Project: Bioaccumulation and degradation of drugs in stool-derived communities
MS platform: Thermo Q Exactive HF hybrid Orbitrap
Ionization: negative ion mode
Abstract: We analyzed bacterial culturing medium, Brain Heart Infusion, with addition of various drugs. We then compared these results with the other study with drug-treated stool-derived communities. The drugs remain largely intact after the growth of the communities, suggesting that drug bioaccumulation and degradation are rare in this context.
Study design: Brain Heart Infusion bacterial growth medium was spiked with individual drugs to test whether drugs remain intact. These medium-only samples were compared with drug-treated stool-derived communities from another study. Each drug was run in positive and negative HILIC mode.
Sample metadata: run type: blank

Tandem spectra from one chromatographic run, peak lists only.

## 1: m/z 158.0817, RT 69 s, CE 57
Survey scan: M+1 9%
51.8449[82]
56.9288[87]
70.0733[90]
108.3534[90]
128.7709[89]
132.2314[100]
137.5091[77]

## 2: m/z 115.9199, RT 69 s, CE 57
70.0722[6]
99.9249[86]
115.9201[100]

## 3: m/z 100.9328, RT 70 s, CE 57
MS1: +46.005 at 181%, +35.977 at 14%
64.9869[73]
85.5124[60]
100.9327[100]

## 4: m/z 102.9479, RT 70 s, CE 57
59.0129[100]
65.0907[22]
81.2629[19]
81.6125[20]
84.0101[21]
85.3915[20]
86.1330[20]
100.5015[20]

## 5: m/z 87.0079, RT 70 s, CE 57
60.6928[100]

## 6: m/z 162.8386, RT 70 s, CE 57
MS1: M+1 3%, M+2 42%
62.9115[8]
101.9165[8]
118.9922[13]
162.8384[100]

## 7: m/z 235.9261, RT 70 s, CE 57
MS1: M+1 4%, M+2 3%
54.7850[67]
62.8971[81]
63.7985[86]
71.7149[73]
84.3824[71]
91.2608[70]
101.3454[76]
103.9197[90]
110.9593[80]
114.4402[74]
154.7431[100]
165.4646[76]
186.4321[88]

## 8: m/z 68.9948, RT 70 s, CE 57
63.8509[6]
68.9949[100]

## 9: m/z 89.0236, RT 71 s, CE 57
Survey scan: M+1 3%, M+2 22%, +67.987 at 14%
50.5969[57]
66.2768[78]
72.4465[69]
77.2588[58]
89.0237[100]

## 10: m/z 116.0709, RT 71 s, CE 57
55.3116[6]
57.4705[6]
70.4866[6]
99.9249[100]
108.6845[7]
114.2486[7]
116.0709[27]

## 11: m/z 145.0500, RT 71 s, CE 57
52.4397[16]
78.9713[23]
80.9946[23]
115.9201[100]

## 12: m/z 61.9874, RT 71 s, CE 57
61.9874[100]

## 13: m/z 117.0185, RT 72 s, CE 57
73.0284[16]
74.0898[4]
99.9249[100]
100.8532[4]
100.9249[4]

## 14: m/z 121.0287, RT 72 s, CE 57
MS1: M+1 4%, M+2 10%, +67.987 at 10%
63.5934[20]
107.2025[20]
118.4714[21]
121.0286[100]

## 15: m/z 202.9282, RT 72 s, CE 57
492.7897[84]
513.0908[91]
613.0204[100]
771.5528[99]
994.7314[91]
1544.0956[98]

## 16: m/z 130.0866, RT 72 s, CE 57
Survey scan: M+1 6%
57.4701[7]
104.9440[9]
113.1177[7]
130.0867[100]

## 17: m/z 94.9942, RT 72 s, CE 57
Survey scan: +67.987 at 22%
72.9471[28]
76.9690[39]
94.9939[100]

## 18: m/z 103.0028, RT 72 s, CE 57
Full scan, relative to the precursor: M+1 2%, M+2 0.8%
59.0129[100]
80.4954[13]

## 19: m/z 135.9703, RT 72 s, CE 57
53.5367[16]
62.4626[18]
63.1108[17]
68.3107[17]
73.4301[19]
77.7038[18]
89.3045[16]
90.7210[17]
99.0314[24]
135.9702[100]

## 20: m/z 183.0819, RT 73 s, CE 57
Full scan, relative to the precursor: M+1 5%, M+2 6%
50.0502[30]
68.9948[70]
94.9161[100]
112.9844[46]
138.9065[64]
139.0923[65]
183.0816[93]

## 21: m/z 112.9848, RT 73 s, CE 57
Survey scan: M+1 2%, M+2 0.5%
68.9949[100]

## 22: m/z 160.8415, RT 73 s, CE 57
60.0316[9]
99.9245[10]
116.9277[44]
131.9039[9]
158.9703[9]
160.8415[100]

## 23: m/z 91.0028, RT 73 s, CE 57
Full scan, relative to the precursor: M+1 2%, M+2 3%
60.3510[77]
63.1183[83]
67.1492[98]
67.6558[78]
68.6955[95]
68.7727[100]
85.4011[96]

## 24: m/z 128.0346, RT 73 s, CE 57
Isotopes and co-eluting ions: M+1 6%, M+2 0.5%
55.7858[13]
122.1623[11]
128.0346[100]

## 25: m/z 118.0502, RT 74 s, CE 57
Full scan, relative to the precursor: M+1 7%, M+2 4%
72.0079[34]
74.0234[38]
79.8838[38]
100.9251[100]

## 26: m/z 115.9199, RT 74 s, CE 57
58.9083[6]
99.9250[85]
104.9347[5]
115.9200[100]

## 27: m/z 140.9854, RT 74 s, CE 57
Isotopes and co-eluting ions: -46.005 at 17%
84.0091[100]

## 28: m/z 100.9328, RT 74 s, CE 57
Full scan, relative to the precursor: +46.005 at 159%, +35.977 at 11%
62.7084[46]
100.9329[100]

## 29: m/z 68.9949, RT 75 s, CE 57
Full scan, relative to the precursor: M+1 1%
63.2204[5]
68.9949[100]

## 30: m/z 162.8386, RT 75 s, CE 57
67.4569[7]
88.7784[6]
92.9946[11]
118.9916[8]
152.3405[7]
162.8385[100]

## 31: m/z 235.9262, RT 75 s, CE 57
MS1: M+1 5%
53.8547[90]
76.1406[93]
125.3243[100]

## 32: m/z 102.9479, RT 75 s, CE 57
55.9674[17]
56.6358[16]
59.0129[100]
59.1847[18]
60.3133[18]
62.7880[20]
65.1482[18]
87.9244[23]
101.3891[19]

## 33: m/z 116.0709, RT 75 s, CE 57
53.4023[8]
54.5420[7]
75.8253[9]
99.9249[100]
116.0707[33]

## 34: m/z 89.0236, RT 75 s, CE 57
64.8874[57]
65.8459[57]
74.0413[52]
89.0234[100]

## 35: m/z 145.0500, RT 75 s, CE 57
67.5667[14]
68.6495[15]
85.2234[14]
87.0073[15]
115.9194[100]

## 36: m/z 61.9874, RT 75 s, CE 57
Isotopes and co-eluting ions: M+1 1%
51.7402[1]
60.0956[1]
61.9875[100]

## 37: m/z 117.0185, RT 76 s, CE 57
73.0285[13]
99.9250[100]
100.9252[6]

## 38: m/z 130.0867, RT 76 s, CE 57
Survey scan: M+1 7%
74.9738[7]
99.9252[8]
104.6954[8]
128.4436[6]
130.0868[100]

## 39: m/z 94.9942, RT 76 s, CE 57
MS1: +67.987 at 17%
76.9691[37]
84.0202[35]
94.9941[100]

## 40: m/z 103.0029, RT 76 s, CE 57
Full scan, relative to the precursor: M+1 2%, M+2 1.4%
53.0260[36]
59.0128[100]
67.1177[32]

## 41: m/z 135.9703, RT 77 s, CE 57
66.9587[15]
80.9640[17]
95.8931[16]
135.9702[100]

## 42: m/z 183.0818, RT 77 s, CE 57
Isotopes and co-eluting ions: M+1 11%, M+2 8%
68.9949[75]
94.9164[83]
112.9847[68]
125.1670[41]
138.9064[46]
139.0919[100]
183.0818[45]

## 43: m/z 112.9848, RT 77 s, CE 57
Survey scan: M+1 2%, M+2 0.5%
68.9949[100]

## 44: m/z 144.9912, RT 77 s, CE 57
54.7241[18]
72.3682[17]
87.0076[29]
99.9255[21]
109.4132[23]
110.6651[18]
115.9196[100]

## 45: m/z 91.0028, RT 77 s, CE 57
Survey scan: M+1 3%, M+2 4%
51.3221[91]
52.2781[79]
55.1113[82]
67.4776[99]
74.0781[92]
83.2765[100]

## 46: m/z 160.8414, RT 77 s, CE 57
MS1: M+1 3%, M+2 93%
52.9473[10]
55.9166[9]
90.8675[12]
93.9285[10]
99.9246[18]
116.9278[42]
160.8415[100]

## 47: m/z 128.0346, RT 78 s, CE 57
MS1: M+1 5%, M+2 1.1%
56.3040[8]
65.0558[10]
89.2322[8]
99.6140[7]
109.2114[9]
122.5215[8]
128.0347[100]

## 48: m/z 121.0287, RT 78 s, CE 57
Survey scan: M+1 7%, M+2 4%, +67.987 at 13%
54.3531[10]
57.8600[12]
97.5466[13]
113.4533[13]
121.0289[100]

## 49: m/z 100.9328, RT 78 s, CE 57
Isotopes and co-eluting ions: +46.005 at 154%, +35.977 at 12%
59.0384[41]
64.0255[42]
100.9328[100]

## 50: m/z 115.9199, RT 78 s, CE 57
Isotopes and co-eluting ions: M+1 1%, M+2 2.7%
57.2797[5]
64.7937[6]
93.7863[6]
99.9249[68]
107.6758[5]
115.9199[100]

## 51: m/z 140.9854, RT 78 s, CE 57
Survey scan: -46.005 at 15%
66.8928[100]
71.4198[90]

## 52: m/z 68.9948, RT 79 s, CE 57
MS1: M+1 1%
50.9316[5]
52.6532[5]
68.9949[100]

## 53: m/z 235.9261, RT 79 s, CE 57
87.7456[87]
103.9196[100]
151.5951[85]
203.7480[88]

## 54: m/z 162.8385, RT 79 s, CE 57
55.8909[7]
56.9173[7]
92.9946[7]
155.1188[7]
162.8385[100]

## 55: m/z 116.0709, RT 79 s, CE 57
58.0740[6]
99.9250[100]
104.9509[6]
116.0706[34]

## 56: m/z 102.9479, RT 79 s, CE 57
59.0128[100]
72.5683[31]
76.5973[34]

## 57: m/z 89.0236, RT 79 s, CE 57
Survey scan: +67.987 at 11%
56.8259[50]
75.5224[44]
89.0234[100]

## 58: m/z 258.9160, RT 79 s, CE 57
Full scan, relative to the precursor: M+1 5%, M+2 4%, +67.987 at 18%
51.1379[52]
68.4771[48]
74.9324[52]
77.8838[54]
85.2361[48]
112.9843[100]

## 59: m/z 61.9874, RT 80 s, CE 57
61.9874[100]

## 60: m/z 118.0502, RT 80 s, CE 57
62.0917[41]
72.0082[38]
100.9249[100]

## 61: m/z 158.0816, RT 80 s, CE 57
59.3847[39]
61.2079[40]
75.6185[39]
75.8251[47]
145.0904[43]
158.0816[100]

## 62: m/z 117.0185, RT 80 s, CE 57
73.0284[10]
99.9249[100]
100.9250[6]

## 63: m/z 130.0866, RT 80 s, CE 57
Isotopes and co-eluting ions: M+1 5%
62.8713[7]
66.7295[6]
85.2944[6]
90.9693[7]
99.9250[8]
111.4237[7]
114.2208[9]
115.6751[9]
130.0867[100]

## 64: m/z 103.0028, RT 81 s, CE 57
50.4502[52]
53.4287[50]
57.3728[49]
58.5773[51]
59.0128[100]

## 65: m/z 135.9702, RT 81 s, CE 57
65.8983[18]
81.9570[18]
105.9582[15]
135.9700[100]

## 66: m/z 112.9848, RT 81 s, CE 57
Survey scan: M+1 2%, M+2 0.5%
68.9949[100]

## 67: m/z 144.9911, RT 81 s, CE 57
68.9190[23]
80.9944[24]
99.9243[23]
115.9199[100]

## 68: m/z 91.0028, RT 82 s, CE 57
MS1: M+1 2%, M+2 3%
52.1565[83]
52.6068[88]
55.3239[88]
73.1814[89]
75.8240[100]

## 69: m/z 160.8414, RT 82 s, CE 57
69.8849[9]
99.9253[20]
116.9279[34]
160.8415[100]

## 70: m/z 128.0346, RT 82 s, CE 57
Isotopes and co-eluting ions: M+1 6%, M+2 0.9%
65.1588[7]
77.8328[8]
83.5154[8]
87.5872[9]
102.1230[9]
107.7622[8]
118.8345[10]
128.0345[100]

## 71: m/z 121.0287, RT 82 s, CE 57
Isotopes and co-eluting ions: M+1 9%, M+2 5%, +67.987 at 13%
57.0028[14]
57.8249[14]
61.9861[14]
77.1201[15]
93.6100[19]
116.3667[17]
121.0288[100]

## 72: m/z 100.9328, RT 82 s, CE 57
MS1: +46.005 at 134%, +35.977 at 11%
51.7059[51]
82.6903[57]
89.8782[63]
100.9325[100]

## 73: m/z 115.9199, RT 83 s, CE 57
65.9154[5]
82.9402[5]
99.9249[80]
115.9198[100]

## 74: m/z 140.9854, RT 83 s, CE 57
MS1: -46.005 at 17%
51.7585[81]
57.3275[91]
57.6242[95]
59.2766[84]
67.1896[91]
71.6525[100]
102.9090[95]
106.7730[90]

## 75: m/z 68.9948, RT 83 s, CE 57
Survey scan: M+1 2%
68.9948[100]

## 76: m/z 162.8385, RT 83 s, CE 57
55.5924[8]
61.7035[11]
92.6853[10]
117.7757[9]
118.4784[11]
118.9917[17]
140.6187[10]
143.6330[9]
150.8007[10]
162.8388[100]

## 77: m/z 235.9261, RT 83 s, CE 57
68.0099[100]
94.8581[77]
96.4238[96]
101.7370[85]
111.8815[76]
126.3836[75]

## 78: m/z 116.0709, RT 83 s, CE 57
99.9250[100]
107.0143[5]
107.9103[5]
116.0706[25]

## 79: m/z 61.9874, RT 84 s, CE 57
61.9875[100]

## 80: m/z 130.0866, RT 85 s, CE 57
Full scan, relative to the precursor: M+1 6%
61.9874[9]
86.9664[8]
87.5500[9]
98.6116[8]
113.7168[8]
130.0865[100]

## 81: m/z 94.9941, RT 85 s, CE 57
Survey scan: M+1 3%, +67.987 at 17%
68.8525[24]
69.4312[23]
72.4483[23]
72.9795[22]
73.1421[24]
82.6098[28]
94.9941[100]

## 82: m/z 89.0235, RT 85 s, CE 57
51.2516[70]
61.7838[93]
77.2335[100]

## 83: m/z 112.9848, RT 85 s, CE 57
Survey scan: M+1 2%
68.9948[100]

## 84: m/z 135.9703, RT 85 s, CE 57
80.9647[23]
87.9199[16]
98.7466[15]
118.4644[18]
133.6919[14]
135.9702[100]

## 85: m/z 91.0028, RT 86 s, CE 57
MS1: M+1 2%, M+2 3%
57.4005[94]
60.7005[100]
75.7669[87]
78.0779[89]
87.4280[90]

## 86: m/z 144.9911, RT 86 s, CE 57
80.7850[15]
95.7466[13]
103.0686[12]
115.9199[100]

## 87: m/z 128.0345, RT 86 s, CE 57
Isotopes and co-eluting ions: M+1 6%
98.4869[11]
128.0347[100]

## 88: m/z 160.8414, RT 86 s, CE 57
92.0388[10]
104.9441[15]
116.9275[31]
160.8414[100]

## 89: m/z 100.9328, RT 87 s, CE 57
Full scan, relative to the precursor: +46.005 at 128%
75.5888[41]
79.3377[43]
83.2340[48]
100.9327[100]

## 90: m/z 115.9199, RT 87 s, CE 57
81.1139[6]
99.9249[87]
115.9198[100]

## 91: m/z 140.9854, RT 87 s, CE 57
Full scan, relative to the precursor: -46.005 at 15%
53.6183[90]
67.0823[94]
84.2551[90]
95.0779[100]
